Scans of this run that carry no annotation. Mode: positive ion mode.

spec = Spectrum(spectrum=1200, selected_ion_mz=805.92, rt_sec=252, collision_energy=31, peaks={762.22: 1000, 744.34: 267, 745.29: 259, 724.35: 174, 634.51: 167, 631.23: 139, 721.18: 122, 756.48: 98, 577.87: 92, 683.49: 87, 707.17: 85, 746.19: 74, 763.97: 69, 722.00: 67, 574.85: 64, 777.91: 59, 725.26: 58, 750.52: 58, 682.75: 55, 684.34: 54, 730.42: 48, 742.56: 46, 775.87: 45, 784.06: 43, 790.28: 42, 786.37: 41, 785.45: 40, 765.12: 40})

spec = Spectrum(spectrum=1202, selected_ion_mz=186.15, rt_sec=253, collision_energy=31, peaks={167.08: 1000, 110.10: 746, 169.05: 582, 153.06: 532, 155.05: 371, 168.13: 279, 157.25: 202, 154.06: 127, 139.20: 122, 149.12: 113, 141.02: 101, 156.58: 100, 140.18: 86, 159.18: 77, 143.14: 68, 123.18: 65, 111.13: 62, 158.14: 57, 170.03: 47, 126.08: 47, 128.82: 46, 151.03: 45, 124.95: 42, 138.22: 37})

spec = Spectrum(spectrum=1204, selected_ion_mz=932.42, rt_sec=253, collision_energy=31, peaks={864.56: 1000, 738.53: 474, 637.01: 334, 858.68: 302, 537.97: 168, 707.30: 129, 795.06: 94, 759.25: 44, 690.32: 37})

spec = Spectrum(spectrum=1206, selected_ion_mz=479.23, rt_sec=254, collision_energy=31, peaks={467.66: 1000})

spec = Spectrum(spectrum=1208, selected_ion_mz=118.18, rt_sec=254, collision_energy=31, peaks={72.09: 1000})

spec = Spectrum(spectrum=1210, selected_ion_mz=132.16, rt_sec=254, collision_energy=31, peaks={86.12: 1000})

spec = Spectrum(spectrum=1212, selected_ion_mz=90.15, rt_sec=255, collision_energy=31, peaks={72.04: 1000, 62.10: 534, 61.22: 255, 73.15: 64})

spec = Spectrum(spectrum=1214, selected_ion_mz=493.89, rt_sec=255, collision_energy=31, peaks={482.37: 1000, 251.60: 33})

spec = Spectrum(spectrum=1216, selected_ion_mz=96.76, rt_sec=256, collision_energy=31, peaks={69.18: 1000, 79.14: 804, 55.15: 685, 67.11: 120, 68.02: 98, 63.27: 63})

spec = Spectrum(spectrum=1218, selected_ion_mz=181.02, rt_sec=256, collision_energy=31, peaks={134.14: 1000, 133.16: 649, 149.02: 352, 135.12: 204, 163.07: 87, 132.32: 55, 162.04: 48})

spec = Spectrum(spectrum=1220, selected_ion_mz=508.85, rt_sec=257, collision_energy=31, peaks={497.04: 1000, 320.45: 43, 305.81: 34, 273.52: 33, 221.15: 31, 349.79: 31})

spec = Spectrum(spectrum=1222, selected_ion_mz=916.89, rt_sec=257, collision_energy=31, peaks={887.48: 1000, 881.20: 522, 883.89: 259, 876.48: 104, 856.36: 98, 775.28: 70, 880.53: 47, 831.57: 45, 903.39: 35, 902.59: 34, 745.32: 31})

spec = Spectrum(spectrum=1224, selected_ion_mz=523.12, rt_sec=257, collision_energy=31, peaks={511.71: 1000, 320.51: 55, 305.86: 46, 251.71: 39, 335.15: 38, 273.72: 38, 364.37: 34, 229.55: 32, 502.79: 31, 349.80: 31})

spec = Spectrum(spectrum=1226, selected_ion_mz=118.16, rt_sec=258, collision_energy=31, peaks={72.10: 1000})

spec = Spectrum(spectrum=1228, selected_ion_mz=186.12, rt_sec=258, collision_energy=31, peaks={167.05: 1000, 169.05: 667, 110.11: 652, 168.26: 417, 139.11: 162, 157.03: 154, 123.16: 146, 154.01: 142, 153.02: 135, 140.18: 117, 149.12: 108, 170.06: 101, 126.17: 93, 158.04: 76, 143.06: 73, 111.14: 70, 141.03: 64, 151.10: 50, 154.99: 46, 109.21: 43, 150.33: 43, 142.15: 42, 83.07: 40, 138.16: 33, 95.13: 32, 159.12: 30})

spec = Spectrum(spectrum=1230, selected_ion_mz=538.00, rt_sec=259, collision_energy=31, peaks={526.38: 1000, 273.67: 64, 320.54: 58, 251.67: 52, 229.69: 49, 335.26: 48, 517.50: 48, 502.75: 46, 305.80: 42, 291.18: 40, 379.13: 39, 349.92: 39, 364.47: 38, 520.10: 38, 295.54: 33, 221.08: 30})

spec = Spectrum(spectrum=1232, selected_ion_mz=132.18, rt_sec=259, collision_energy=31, peaks={86.13: 1000})

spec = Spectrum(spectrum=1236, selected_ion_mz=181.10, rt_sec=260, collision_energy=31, peaks={134.11: 1000, 135.10: 667, 133.15: 561, 148.95: 492, 163.12: 445, 145.12: 75, 107.22: 70, 95.17: 64, 132.33: 58, 139.16: 55, 123.06: 51, 162.09: 50, 121.13: 46, 153.08: 32})

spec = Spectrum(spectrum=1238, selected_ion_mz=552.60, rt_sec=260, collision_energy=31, peaks={541.01: 1000, 320.47: 79, 305.88: 74, 229.66: 67, 251.48: 65, 517.35: 65, 532.08: 58, 335.17: 58, 349.96: 56, 273.64: 55, 291.15: 54, 295.62: 49, 221.11: 48, 300.14: 46, 364.57: 42, 243.01: 39, 511.61: 37, 317.65: 36, 314.72: 33, 526.41: 32})

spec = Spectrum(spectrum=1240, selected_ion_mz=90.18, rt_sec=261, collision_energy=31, peaks={72.11: 1000, 62.14: 387, 61.40: 240, 57.37: 32})

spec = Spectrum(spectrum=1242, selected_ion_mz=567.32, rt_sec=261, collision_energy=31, peaks={555.72: 1000, 320.47: 95, 546.83: 89, 532.06: 83, 349.86: 82, 273.60: 76, 335.14: 75, 251.64: 72, 229.58: 70, 221.16: 67, 305.86: 61, 364.56: 52, 379.09: 49, 295.59: 48, 317.59: 48, 243.15: 47, 526.35: 41, 541.31: 41, 300.36: 41, 199.16: 35, 291.16: 35, 276.46: 33, 339.66: 33, 496.62: 33, 270.95: 32, 265.01: 32, 329.47: 31})

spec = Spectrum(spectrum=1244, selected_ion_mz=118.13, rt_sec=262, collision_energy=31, peaks={72.09: 1000})

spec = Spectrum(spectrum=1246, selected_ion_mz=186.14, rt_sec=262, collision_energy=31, peaks={169.03: 1000, 167.05: 857, 110.08: 689, 168.21: 444, 157.10: 195, 123.19: 163, 139.12: 149, 153.04: 144, 153.99: 121, 143.15: 113, 141.13: 99, 140.11: 96, 149.24: 85, 111.08: 74, 126.18: 73, 151.09: 71, 158.19: 67, 170.07: 66, 109.10: 65, 155.09: 64, 138.26: 47, 125.24: 45, 142.21: 44, 159.04: 43, 129.16: 35})

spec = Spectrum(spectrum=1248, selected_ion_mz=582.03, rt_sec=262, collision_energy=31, peaks={570.37: 1000, 320.55: 123, 349.80: 109, 561.48: 95, 546.80: 88, 335.08: 84, 305.83: 82, 221.03: 77, 295.54: 74, 229.52: 72, 273.67: 72, 317.48: 66, 251.47: 63, 540.78: 61, 243.16: 59, 364.44: 58, 285.59: 57, 300.22: 53, 291.29: 52, 344.15: 43, 264.95: 42, 276.47: 39, 378.97: 37, 177.06: 36, 555.67: 35, 207.48: 34, 199.17: 33, 339.53: 31})

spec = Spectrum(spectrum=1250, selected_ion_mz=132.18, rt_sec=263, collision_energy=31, peaks={86.12: 1000})

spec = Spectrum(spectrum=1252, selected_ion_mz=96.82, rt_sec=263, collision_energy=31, peaks={69.09: 1000, 55.07: 932, 79.21: 921, 67.05: 162, 97.07: 40})

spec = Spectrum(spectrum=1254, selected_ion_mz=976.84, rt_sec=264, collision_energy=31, peaks={932.88: 1000, 865.09: 245, 542.30: 178, 790.80: 129, 908.69: 123, 895.20: 118, 946.67: 109, 912.24: 106, 944.54: 77, 902.70: 63, 934.19: 59, 923.50: 45, 730.64: 45, 897.84: 32, 609.00: 32, 859.09: 31, 665.30: 30})

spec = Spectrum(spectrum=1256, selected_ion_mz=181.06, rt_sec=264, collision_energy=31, peaks={134.14: 1000, 133.13: 624, 148.96: 253, 135.09: 252, 163.08: 101, 132.34: 49, 162.08: 45})

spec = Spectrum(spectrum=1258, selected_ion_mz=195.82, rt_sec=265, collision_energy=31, peaks={164.07: 1000, 163.24: 313, 177.07: 219, 178.05: 144, 151.05: 104, 149.03: 79, 167.08: 66, 154.16: 60, 179.10: 56, 135.10: 48, 134.11: 40, 137.18: 35, 150.13: 35, 133.04: 35, 168.08: 34, 153.10: 30})

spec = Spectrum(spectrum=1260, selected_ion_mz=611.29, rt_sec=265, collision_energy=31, peaks={599.74: 1000, 221.18: 257, 590.79: 239, 273.57: 191, 576.12: 184, 251.42: 181, 243.20: 176, 229.64: 148, 349.83: 146, 335.16: 144, 320.54: 138, 306.07: 130, 295.36: 129, 364.24: 99, 300.35: 93, 355.07: 92, 285.49: 83, 569.87: 82, 276.54: 82, 264.99: 81, 540.57: 80, 291.18: 79, 198.99: 78, 393.87: 78, 593.15: 72, 344.31: 69, 329.45: 59, 317.35: 58})

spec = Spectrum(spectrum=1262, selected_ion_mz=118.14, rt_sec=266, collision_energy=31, peaks={72.09: 1000})

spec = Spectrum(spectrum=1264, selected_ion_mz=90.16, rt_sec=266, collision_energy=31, peaks={72.10: 1000, 62.14: 581, 61.49: 271, 60.65: 117, 57.28: 57, 58.27: 55, 72.98: 42, 89.98: 36})

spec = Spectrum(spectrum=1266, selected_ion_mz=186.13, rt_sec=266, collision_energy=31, peaks={167.07: 1000, 110.09: 954, 168.99: 636, 168.06: 372, 158.12: 232, 157.11: 188, 153.03: 176, 139.11: 135, 154.02: 111, 140.14: 108, 123.16: 103, 111.12: 90, 151.17: 83, 149.18: 83, 141.02: 67, 143.09: 65, 126.13: 64, 125.09: 53, 170.11: 53, 138.15: 44, 142.00: 43, 135.10: 40, 129.23: 38, 156.40: 35, 159.14: 31, 144.08: 31})

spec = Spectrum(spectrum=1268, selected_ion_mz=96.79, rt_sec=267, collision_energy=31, peaks={69.20: 1000, 55.16: 784, 79.22: 630, 68.59: 165, 67.29: 150, 97.04: 123})

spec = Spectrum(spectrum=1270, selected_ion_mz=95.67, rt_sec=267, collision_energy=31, peaks={67.17: 1000, 68.13: 664})

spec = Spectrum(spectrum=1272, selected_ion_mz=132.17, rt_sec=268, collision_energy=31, peaks={86.16: 1000})

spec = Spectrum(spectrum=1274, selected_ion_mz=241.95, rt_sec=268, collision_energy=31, peaks={225.12: 1000})

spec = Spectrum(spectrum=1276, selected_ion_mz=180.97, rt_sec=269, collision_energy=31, peaks={134.14: 1000, 133.11: 616, 148.99: 232, 135.11: 212, 163.08: 101, 162.06: 57, 132.26: 41})

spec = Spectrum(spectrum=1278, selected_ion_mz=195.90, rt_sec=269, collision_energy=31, peaks={164.06: 1000, 151.09: 360, 163.27: 208, 178.07: 91, 177.08: 86, 105.10: 48, 152.14: 45, 150.39: 34, 179.04: 33})

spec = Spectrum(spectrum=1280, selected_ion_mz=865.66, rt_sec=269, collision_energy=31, peaks={821.71: 1000, 707.21: 194, 753.93: 184, 542.30: 110, 823.61: 98, 797.67: 89, 820.78: 79, 783.77: 79, 819.90: 73, 852.06: 72, 822.84: 67, 846.20: 66, 837.89: 64, 848.35: 58, 812.25: 52, 813.79: 50, 776.51: 49, 777.55: 46, 784.48: 41, 815.87: 38, 804.24: 38, 824.45: 37, 841.27: 36, 739.25: 35, 786.16: 34, 814.98: 33, 579.29: 33, 791.63: 33})

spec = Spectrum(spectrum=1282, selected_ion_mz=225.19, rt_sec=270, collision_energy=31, peaks={133.15: 1000, 207.08: 481, 161.15: 409, 174.12: 197, 165.05: 95, 134.20: 74, 208.19: 57, 119.17: 55, 189.07: 47, 162.24: 46, 192.06: 32})

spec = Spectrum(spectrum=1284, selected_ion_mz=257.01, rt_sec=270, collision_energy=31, peaks={239.17: 1000, 224.99: 794, 238.21: 673, 211.18: 508, 227.00: 488, 199.14: 455, 214.15: 422, 223.99: 408, 210.18: 364, 242.98: 335, 212.97: 325, 229.06: 299, 212.03: 246, 237.49: 234, 248.60: 201, 135.18: 201, 227.89: 200, 129.08: 153, 192.99: 152, 226.10: 132, 215.15: 128, 194.11: 119, 196.06: 118, 221.20: 117, 230.01: 116, 241.13: 113, 175.19: 111, 149.06: 99})

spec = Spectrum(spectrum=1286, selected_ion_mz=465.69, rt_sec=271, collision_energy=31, peaks={447.31: 1000, 418.32: 765, 436.87: 685, 446.37: 629, 419.49: 613, 288.28: 608, 432.98: 468, 287.24: 390, 448.22: 388, 421.52: 339, 316.10: 338, 315.28: 306, 407.44: 295, 297.28: 285, 420.31: 260, 251.38: 253, 359.04: 219, 434.68: 215, 423.48: 186, 437.63: 184, 455.37: 176, 299.19: 153, 367.42: 145, 220.08: 138, 422.62: 138, 405.34: 134, 404.39: 133, 380.20: 132})

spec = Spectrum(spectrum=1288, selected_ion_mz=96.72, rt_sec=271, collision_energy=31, peaks={69.20: 1000, 55.17: 875, 79.12: 430, 67.20: 58, 57.37: 38})

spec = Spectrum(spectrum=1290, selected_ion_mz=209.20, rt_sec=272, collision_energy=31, peaks={134.14: 1000, 135.12: 274, 133.15: 85})

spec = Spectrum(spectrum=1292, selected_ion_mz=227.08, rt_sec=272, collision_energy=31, peaks={209.12: 1000, 195.15: 342, 134.18: 321, 133.14: 283, 208.12: 242, 162.16: 203, 161.09: 119, 175.15: 94, 174.05: 54, 166.09: 48, 100.24: 33, 210.19: 32, 190.03: 31})

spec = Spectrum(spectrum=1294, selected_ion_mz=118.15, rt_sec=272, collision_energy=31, peaks={72.13: 1000})

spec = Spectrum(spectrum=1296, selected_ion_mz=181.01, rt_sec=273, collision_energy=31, peaks={134.14: 1000, 133.16: 600, 148.97: 316, 135.14: 210, 163.07: 93, 161.99: 45, 132.23: 32})

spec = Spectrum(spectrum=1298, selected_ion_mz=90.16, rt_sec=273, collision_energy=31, peaks={72.04: 1000, 62.05: 395, 61.34: 252, 73.12: 31})

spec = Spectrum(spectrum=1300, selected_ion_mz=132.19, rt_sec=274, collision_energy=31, peaks={86.15: 1000})

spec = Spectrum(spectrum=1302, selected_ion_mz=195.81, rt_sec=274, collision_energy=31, peaks={163.95: 1000, 151.09: 185, 163.02: 155, 177.13: 137, 178.02: 123, 167.07: 46, 154.13: 41, 149.16: 34, 179.00: 31})

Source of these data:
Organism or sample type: Rattus norvegicus
MS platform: Thermo Q Exactive Orbitrap
Study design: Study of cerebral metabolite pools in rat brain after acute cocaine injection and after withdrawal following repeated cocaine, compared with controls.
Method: positive mode, reversed phase C18-PFP
Material: brain tissue
Run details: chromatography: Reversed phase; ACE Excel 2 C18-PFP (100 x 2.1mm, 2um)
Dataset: Cocaine administration and withdrawal
